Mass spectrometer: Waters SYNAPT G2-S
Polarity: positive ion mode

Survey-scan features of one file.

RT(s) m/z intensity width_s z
27 194.022 4.8e3 5 -
28 191.040 1.0e5 28 1
28 244.870 6.8e4 34 -
28 302.829 5.9e4 30 -
28 280.091 5.4e4 18 -
28 186.912 5.3e4 44 -
28 456.719 4.4e4 27 -
28 304.826 4.0e4 35 -
28 398.760 3.9e4 30 -
28 176.066 3.3e4 14 -
28 280.846 3.2e4 31 -
28 514.677 3.1e4 26 -
28 396.763 3.0e4 30 -
28 458.716 2.8e4 26 -
28 516.673 2.8e4 21 -
28 271.964 2.1e4 19 -
28 246.867 2.1e4 33 -
28 340.802 2.1e4 32 -
28 338.805 2.0e4 30 -
28 478.701 1.9e4 16 -
28 362.784 1.7e4 29 -
28 512.680 1.6e4 29 -
28 414.731 1.4e4 69 -
28 570.640 1.4e4 22 -
28 536.658 1.4e4 11 -
28 480.698 1.3e4 9 -
28 518.671 1.3e4 12 -
28 264.081 1.2e4 9 -
28 318.802 1.2e4 12 -
28 530.648 1.1e4 43 -
28 207.014 1.1e4 12 -
28 628.598 1.1e4 9 -
28 588.607 1.1e4 9 -
28 224.886 1.1e4 11 -
28 532.646 1.1e4 13 -
28 226.045 1.0e4 9 -
28 474.688 1.0e4 60 -
28 594.616 1.0e4 7 -
28 146.118 9.5e3 9 -
28 460.713 8.9e3 10 -
